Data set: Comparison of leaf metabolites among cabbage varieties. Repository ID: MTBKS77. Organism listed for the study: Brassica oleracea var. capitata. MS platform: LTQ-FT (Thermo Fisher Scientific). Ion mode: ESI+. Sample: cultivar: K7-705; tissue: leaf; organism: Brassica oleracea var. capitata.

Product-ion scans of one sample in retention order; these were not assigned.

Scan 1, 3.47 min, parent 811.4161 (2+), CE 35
#mass,I(rel)
665.8535,104
666.6301,116
679.9177,469
680.5275,447
722.4737,129
723.1515,94
736.4173,999
737.0280,865
788.1077,307
793.4449,166
1065.4978,112
1164.5142,259
1165.5181,162
1221.5676,95

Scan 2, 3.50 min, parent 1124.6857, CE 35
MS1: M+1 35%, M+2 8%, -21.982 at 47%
#mass,I(rel)
864.5249,24
994.5597,62
995.5374,79
1037.7432,25
1038.7146,30
1065.6519,720
1066.6195,999
1095.6292,29
1096.7032,38
1105.6448,172
1106.6099,254

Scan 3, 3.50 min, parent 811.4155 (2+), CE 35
#mass,I(rel)
665.8033,54
666.5342,68
680.1373,484
681.0048,76
722.7155,110
736.5968,999
737.4473,168
788.0978,171
793.2663,68
794.0974,54
1065.4418,62
1164.5636,153
1165.5850,108
1221.5824,59

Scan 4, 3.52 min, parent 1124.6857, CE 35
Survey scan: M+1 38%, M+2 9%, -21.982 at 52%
#mass,I(rel)
994.5417,42
995.5862,75
1037.5819,24
1038.6199,34
1065.6194,446
1066.5972,999
1067.6169,23
1096.7152,36
1105.7560,136
1106.6443,199

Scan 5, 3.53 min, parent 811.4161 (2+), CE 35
#mass,I(rel)
666.1940,112
680.1962,532
681.0693,93
722.7589,121
736.2969,273
737.0174,999
788.3046,170
793.2525,75
794.0939,64
802.0408,59
1066.4902,60
1164.4851,114
1165.4927,162
1222.5963,80

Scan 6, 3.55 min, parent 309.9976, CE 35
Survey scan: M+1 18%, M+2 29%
#mass,I(rel)
175.1357,32
176.9753,72
202.0065,110
204.0039,195
208.0890,48
209.1554,62
210.0883,27
211.1871,28
244.0615,277
245.2206,67
246.0668,586
247.0426,78
267.8784,537
282.0714,999

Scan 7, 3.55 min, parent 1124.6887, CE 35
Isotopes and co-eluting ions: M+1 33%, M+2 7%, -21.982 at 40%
#mass,I(rel)
863.4569,21
994.5199,58
995.5985,67
1037.6411,28
1038.6506,41
1065.6356,853
1066.5833,999
1095.5991,27
1096.6179,36
1105.6682,191
1106.5886,253

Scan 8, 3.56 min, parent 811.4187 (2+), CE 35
#mass,I(rel)
666.1805,103
680.2048,493
680.9927,126
722.7736,140
728.0573,68
736.7235,999
737.5704,278
788.5754,205
793.9454,86
801.9780,80
1066.4868,63
1164.6182,129
1165.5992,127
1222.5837,56

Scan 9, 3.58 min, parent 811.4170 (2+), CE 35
#mass,I(rel)
666.0843,108
680.0950,502
722.4412,67
723.0547,94
736.5771,999
737.4301,168
787.8085,93
788.5701,129
793.1794,86
801.6802,49
1065.4698,74
1164.5172,164
1165.5239,113
1221.6180,75

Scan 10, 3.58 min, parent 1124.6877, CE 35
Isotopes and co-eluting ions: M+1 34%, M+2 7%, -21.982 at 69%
#mass,I(rel)
994.5586,69
995.5936,68
1037.5897,32
1038.6470,39
1065.6200,863
1066.6042,999
1095.6046,36
1096.6490,46
1105.5864,202
1106.6277,231

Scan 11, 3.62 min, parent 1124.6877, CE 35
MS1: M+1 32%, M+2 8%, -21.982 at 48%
#mass,I(rel)
994.6061,37
995.6467,67
1038.6223,31
1065.6198,426
1066.6250,999
1096.7474,41
1105.7255,122
1106.6245,226

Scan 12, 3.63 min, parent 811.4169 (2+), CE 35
#mass,I(rel)
666.1808,162
666.9172,50
679.7518,163
680.4810,513
722.9372,150
736.3463,320
737.0347,999
788.2615,135
789.0073,61
793.6693,82
1164.5880,88
1165.4773,169
1166.5549,56
1222.4578,76

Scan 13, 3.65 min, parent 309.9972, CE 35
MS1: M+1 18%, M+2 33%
#mass,I(rel)
175.0467,33
176.9742,54
180.1444,26
202.0783,80
204.0092,214
208.0856,49
209.1566,60
240.0661,28
243.9989,277
245.1043,67
246.0314,606
247.1370,74
267.9579,512
281.9677,999

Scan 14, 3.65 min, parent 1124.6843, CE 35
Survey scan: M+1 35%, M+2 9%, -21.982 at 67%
#mass,I(rel)
994.6255,37
995.6523,71
1038.7163,42
1062.4980,20
1065.6401,323
1066.6188,999
1096.7607,34
1105.5859,66
1106.6445,259

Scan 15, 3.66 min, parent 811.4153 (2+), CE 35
#mass,I(rel)
666.1050,101
666.8013,35
680.2401,468
681.0076,127
722.8201,95
736.8537,999
737.8323,58
788.4486,234
793.7319,65
1066.5271,60
1164.4733,63
1165.4968,153
1166.6039,43
1222.6736,67

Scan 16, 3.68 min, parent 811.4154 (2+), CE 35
#mass,I(rel)
665.8913,75
666.5191,114
680.2158,582
681.0125,152
722.7715,151
736.3265,414
737.0416,999
788.2540,216
793.6732,109
1065.4335,67
1066.4775,72
1164.5291,156
1165.5502,176
1221.5474,68

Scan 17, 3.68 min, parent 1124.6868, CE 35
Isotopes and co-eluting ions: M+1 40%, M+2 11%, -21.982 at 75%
#mass,I(rel)
864.4727,28
994.8774,47
995.7363,74
1037.7253,20
1038.6328,41
1065.7529,475
1066.6376,999
1067.7112,23
1096.6658,38
1105.8596,133
1106.6897,250

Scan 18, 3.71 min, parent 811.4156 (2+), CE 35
#mass,I(rel)
666.0901,117
680.0856,443
680.9008,66
722.6299,118
736.5972,999
737.5214,116
788.1153,175
793.5493,60
1065.4712,77
1066.5042,52
1164.5840,146
1165.5557,99
1221.6150,55
1222.5908,60

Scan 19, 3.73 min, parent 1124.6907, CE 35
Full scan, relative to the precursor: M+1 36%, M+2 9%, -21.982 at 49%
#mass,I(rel)
863.5508,21
864.6361,22
994.5685,69
995.6094,69
1037.5909,28
1038.5753,41
1065.5803,845
1066.6086,999
1095.5756,28
1096.6111,33
1105.6340,197
1106.6160,255

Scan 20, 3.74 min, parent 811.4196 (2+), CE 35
#mass,I(rel)
666.2183,101
680.1503,466
680.8729,85
722.7397,151
728.1065,68
736.6925,999
737.4811,255
787.8804,75
788.6055,160
793.1827,64
794.0992,64
1065.5342,68
1164.5232,125
1165.5129,126

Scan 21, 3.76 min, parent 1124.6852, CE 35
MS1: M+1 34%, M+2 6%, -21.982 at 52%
#mass,I(rel)
863.4515,23
864.4728,24
994.5801,69
995.7516,61
1037.5732,33
1038.5881,37
1065.6138,999
1066.6033,904
1095.6599,36
1096.6724,28
1105.6320,227
1106.6250,218

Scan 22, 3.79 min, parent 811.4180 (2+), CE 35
#mass,I(rel)
666.1750,97
680.3286,537
722.9952,152
728.6066,56
736.7336,999
737.4459,295
788.4786,229
793.6980,110
802.1586,58
1066.5148,65
1164.5986,75
1165.5625,159
1166.6605,76
1222.6721,69

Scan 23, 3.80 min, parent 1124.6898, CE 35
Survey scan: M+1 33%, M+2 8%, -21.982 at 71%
#mass,I(rel)
863.5000,21
994.6699,65
995.6396,64
1037.5925,28
1038.6917,38
1065.6371,764
1066.6188,999
1095.6333,30
1096.6444,38
1105.6405,178
1106.6226,254

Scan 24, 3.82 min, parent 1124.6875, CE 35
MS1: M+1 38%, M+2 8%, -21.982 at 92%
#mass,I(rel)
864.4446,21
994.5992,45
995.6942,69
1038.6221,41
1065.5977,528
1066.6096,999
1096.5665,34
1105.5743,106
1106.5833,256

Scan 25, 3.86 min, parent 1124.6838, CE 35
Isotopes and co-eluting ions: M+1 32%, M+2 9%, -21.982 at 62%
#mass,I(rel)
863.5206,28
994.5636,64
995.6082,63
1037.6196,29
1038.6790,33
1065.6641,999
1066.6140,839
1095.5739,42
1096.6011,30
1105.6177,234
1106.6316,218

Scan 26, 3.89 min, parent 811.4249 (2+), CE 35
#mass,I(rel)
666.1371,113
680.1415,464
680.9312,93
722.6763,105
736.6732,999
737.5115,157
787.7938,59
788.6048,162
793.1893,49
793.9871,56
1065.4951,53
1164.4844,142
1165.5171,131
1221.6682,46

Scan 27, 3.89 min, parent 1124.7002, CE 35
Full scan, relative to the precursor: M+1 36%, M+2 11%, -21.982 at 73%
#mass,I(rel)
994.5708,23
995.5691,82
1038.6217,51
1065.7455,362
1066.6465,999
1067.7515,24
1096.7227,49
1105.7866,80
1106.6515,230

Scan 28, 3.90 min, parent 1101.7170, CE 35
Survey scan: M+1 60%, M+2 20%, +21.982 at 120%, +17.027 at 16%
#mass,I(rel)
339.2584,67
485.2451,145
486.1941,78
504.3372,48
536.2332,32
607.2865,97
647.3296,260
665.2615,999
891.3558,73
892.3188,52
970.4149,35
988.2327,36
1043.4248,196
1083.5206,294

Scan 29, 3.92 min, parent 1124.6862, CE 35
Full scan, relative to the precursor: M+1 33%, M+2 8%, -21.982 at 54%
#mass,I(rel)
864.5399,23
994.6243,46
995.6497,74
1037.6322,21
1038.6633,32
1065.6724,594
1066.6378,999
1067.7510,23
1095.6072,22
1096.6837,44
1105.8241,188
1106.6694,213

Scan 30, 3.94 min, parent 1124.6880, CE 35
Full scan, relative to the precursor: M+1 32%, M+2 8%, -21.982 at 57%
#mass,I(rel)
863.5720,23
994.5371,73
995.5621,74
1037.6917,32
1038.7041,42
1065.7135,999
1066.6257,996
1095.6038,39
1096.6261,40
1105.6680,227
1106.6521,245

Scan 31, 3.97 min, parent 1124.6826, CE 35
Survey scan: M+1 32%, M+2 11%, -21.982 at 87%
#mass,I(rel)
863.5903,26
994.6709,70
995.6432,60
1037.6306,28
1038.6406,38
1065.6591,999
1066.6270,880
1095.6016,36
1096.6260,35
1105.6891,228
1106.6316,220

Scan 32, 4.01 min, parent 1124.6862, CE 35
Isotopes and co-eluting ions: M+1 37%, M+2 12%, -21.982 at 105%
#mass,I(rel)
863.5511,32
994.5474,75
995.5867,73
1037.6251,35
1038.6227,39
1065.6760,975
1066.6348,999
1067.6223,21
1095.7012,41
1096.6547,38
1105.7085,227
1106.6353,263

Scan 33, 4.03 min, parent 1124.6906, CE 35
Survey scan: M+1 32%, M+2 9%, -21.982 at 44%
#mass,I(rel)
994.4829,21
995.5651,57
1038.6099,42
1065.5778,281
1066.5790,999
1067.5951,21
1096.6506,28
1105.5933,62
1106.6052,273

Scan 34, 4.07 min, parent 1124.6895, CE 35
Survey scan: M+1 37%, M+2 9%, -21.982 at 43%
#mass,I(rel)
994.5667,38
995.5583,66
1038.7466,38
1065.6361,403
1066.6085,999
1067.6667,33
1095.8036,22
1096.6881,24
1105.6503,83
1106.6345,254

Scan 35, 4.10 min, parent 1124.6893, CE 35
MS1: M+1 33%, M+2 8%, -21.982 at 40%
#mass,I(rel)
994.5547,33
995.6519,68
1038.6819,33
1065.6348,326
1066.6311,999
1067.6306,22
1096.5975,28
1105.6489,74
1106.6173,242

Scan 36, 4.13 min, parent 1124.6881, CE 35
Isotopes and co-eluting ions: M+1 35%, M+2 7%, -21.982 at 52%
#mass,I(rel)
994.5023,44
995.5602,67
1037.8271,25
1038.7473,31
1065.6172,548
1066.6210,999
1095.5526,21
1096.5748,39
1105.7024,138
1106.7510,241

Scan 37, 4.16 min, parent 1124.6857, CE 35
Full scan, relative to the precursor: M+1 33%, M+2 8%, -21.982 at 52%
#mass,I(rel)
994.5154,45
995.5676,70
1038.6675,31
1065.7036,615
1066.6364,999
1067.6541,22
1095.7321,21
1096.7367,42
1105.6348,125
1106.6010,261

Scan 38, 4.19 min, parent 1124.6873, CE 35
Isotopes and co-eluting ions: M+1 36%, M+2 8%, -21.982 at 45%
#mass,I(rel)
864.5974,27
994.6041,29
995.6766,84
1038.6122,32
1065.6351,362
1066.6146,999
1067.5439,27
1096.6436,30
1105.5508,73
1106.6012,252

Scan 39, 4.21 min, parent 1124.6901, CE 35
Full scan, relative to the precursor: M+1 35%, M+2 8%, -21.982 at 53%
#mass,I(rel)
864.5322,20
994.5758,45
995.5552,68
1037.8064,27
1038.7200,38
1065.6333,518
1066.5994,999
1067.5935,23
1096.6838,30
1105.7695,140
1106.6285,246

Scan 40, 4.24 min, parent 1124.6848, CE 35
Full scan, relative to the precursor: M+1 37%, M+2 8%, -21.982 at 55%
#mass,I(rel)
864.4972,23
994.4819,34
995.6414,71
1038.6073,36
1065.7446,426
1066.6456,999
1096.6199,31
1105.5845,75
1106.6058,269

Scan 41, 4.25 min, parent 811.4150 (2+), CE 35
#mass,I(rel)
666.1471,139
680.1063,467
680.9803,106
722.7584,141
736.6273,999
737.4542,217
787.8597,94
788.5972,117
793.1717,76
801.8715,56
1065.4800,67
1164.5481,146
1165.5663,111
1221.5876,62

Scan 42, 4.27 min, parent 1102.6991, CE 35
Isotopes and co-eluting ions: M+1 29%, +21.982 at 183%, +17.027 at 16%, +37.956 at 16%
#mass,I(rel)
485.2932,273
486.2777,239
607.3061,95
608.3623,72
647.3281,232
648.3628,315
665.2770,970
666.3452,999
892.3242,165
971.4189,120
1043.5969,87
1044.4091,267
1083.6453,79
1084.6110,562

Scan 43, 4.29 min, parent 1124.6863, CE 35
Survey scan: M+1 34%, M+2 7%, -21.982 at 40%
#mass,I(rel)
994.5430,34
995.6700,60
1037.7915,22
1038.7896,33
1065.6255,449
1066.6143,999
1067.6331,24
1096.6975,34
1105.7524,111
1106.6610,240

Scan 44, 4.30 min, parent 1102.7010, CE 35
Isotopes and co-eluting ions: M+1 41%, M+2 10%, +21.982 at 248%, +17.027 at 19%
#mass,I(rel)
485.3156,226
486.3046,218
607.2483,118
647.2448,267
648.3260,233
665.1841,999
666.3434,752
891.4698,70
892.4392,181
893.4441,77
1043.5782,151
1044.4633,186
1083.7117,223
1084.6654,340

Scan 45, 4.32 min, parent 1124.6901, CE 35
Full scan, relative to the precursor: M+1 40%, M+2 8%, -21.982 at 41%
#mass,I(rel)
863.5270,23
994.5509,85
995.6576,60
1037.6781,37
1038.7614,38
1065.6875,999
1066.6118,893
1095.6710,35
1096.5720,35
1105.6765,243
1106.6151,234

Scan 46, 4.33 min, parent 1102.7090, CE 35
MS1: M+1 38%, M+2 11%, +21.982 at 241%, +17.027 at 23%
#mass,I(rel)
485.2999,158
486.2627,218
487.1866,88
607.1569,97
647.2529,282
648.2684,272
665.2672,999
666.2471,879
892.4541,100
971.4664,113
1043.6997,177
1044.5332,214
1083.6934,127
1084.6287,408

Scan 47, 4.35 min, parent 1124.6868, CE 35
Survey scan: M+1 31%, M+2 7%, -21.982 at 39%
#mass,I(rel)
864.5278,24
994.6002,73
995.6224,75
1037.5864,25
1038.5826,45
1065.6298,779
1066.6106,999
1067.5109,28
1095.5918,27
1096.6558,35
1105.6212,168
1106.6409,256

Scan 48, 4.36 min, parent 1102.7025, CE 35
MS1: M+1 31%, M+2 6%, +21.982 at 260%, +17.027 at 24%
#mass,I(rel)
339.2141,66
485.3739,188
486.0854,93
608.2976,80
632.2512,101
633.3810,126
647.3765,252
648.3242,221
665.1886,567
666.3841,999
892.2806,138
893.3030,115
1044.4490,309
1084.3982,355

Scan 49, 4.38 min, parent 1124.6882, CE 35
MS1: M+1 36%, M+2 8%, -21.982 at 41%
#mass,I(rel)
994.6567,27
995.5984,65
1038.7646,35
1065.6655,349
1066.6350,999
1096.6277,31
1105.6311,73
1106.6184,238

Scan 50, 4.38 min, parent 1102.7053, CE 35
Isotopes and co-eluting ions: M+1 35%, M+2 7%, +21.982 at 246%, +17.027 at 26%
#mass,I(rel)
339.2955,84
485.2607,193
486.2856,242
607.2288,94
608.2892,76
647.3213,321
648.3320,249
665.2418,999
666.3384,861
892.4722,97
893.3730,80
1044.4319,230
1083.5928,133
1084.5599,381

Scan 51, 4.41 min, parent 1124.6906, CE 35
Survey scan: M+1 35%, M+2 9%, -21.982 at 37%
#mass,I(rel)
864.4762,24
994.5688,58
995.7194,76
1037.5879,30
1038.6238,38
1065.6567,653
1066.5885,999
1095.6118,26
1096.7040,33
1105.5721,148
1106.5773,266

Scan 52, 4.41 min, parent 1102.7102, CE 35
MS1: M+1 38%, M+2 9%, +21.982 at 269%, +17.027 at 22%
#mass,I(rel)
339.1687,60
485.3669,198
486.3327,200
607.2817,94
608.3352,76
647.2821,292
648.3582,208
665.2282,999
666.2634,903
892.3683,125
1043.4678,107
1044.4373,256
1083.5708,142
1084.6075,391

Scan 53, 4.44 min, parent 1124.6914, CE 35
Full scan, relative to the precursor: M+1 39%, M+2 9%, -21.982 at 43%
#mass,I(rel)
864.5254,23
899.6874,22
994.4785,39
995.6057,77
1038.6030,35
1062.7303,22
1065.8339,571
1066.6797,999
1067.7146,22
1096.6853,44
1105.8304,145
1106.6848,284

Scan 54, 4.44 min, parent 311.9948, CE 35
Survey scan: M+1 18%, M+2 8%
#mass,I(rel)
177.0771,60
179.0612,27
204.0237,180
206.0377,95
210.0804,55
211.1491,55
245.0110,38
246.0496,572
247.0558,131
248.1104,297
249.1830,38
269.8834,541
283.1132,150
283.9681,999

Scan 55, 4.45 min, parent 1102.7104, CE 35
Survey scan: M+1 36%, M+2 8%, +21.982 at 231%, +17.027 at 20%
#mass,I(rel)
339.1698,84
485.2827,168
486.2309,178
608.2479,76
647.2914,269
648.3550,291
665.2738,860
666.2513,999
892.1974,118
893.3815,137
971.1768,73
1043.5281,88
1044.4930,274
1084.6383,409

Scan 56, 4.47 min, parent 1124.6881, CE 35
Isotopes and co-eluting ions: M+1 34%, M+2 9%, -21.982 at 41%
#mass,I(rel)
864.6299,20
994.5344,24
995.5712,73
1038.7546,34
1065.6702,322
1066.6520,999
1067.6235,20
1096.6819,35
1105.7627,70
1106.6689,256

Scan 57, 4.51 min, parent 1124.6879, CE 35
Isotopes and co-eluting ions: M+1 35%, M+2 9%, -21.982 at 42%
#mass,I(rel)
863.4734,22
994.8192,55
995.7542,73
1038.6328,35
1065.6201,656
1066.5731,999
1067.6421,22
1095.5793,21
1096.6176,37
1105.6562,135
1106.6116,257

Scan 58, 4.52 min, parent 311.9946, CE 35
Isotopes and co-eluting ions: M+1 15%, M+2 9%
#mass,I(rel)
176.9267,77
204.0164,210
206.0026,87
208.0954,36
209.1374,33
210.0681,76
211.0993,77
246.0125,657
247.0878,138
248.0367,284
249.0375,50
269.8481,596
283.1265,92
284.0392,999

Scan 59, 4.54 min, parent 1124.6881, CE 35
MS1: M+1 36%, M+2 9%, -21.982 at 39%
#mass,I(rel)
863.5909,26
864.5573,21
994.5660,83
995.5869,79
1037.6891,39
1038.7474,45
1065.6907,999
1066.6116,998
1095.6107,39
1096.7043,36
1105.6960,221
1106.6406,257

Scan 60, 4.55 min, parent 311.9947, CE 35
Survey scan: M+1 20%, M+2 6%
#mass,I(rel)
177.0074,56
204.0201,188
206.0880,93
209.0308,41
210.0905,49
211.1491,68
245.2558,53
246.0431,579
247.0835,158
248.0593,265
249.1271,40
269.8983,575
283.2296,119
284.0521,999
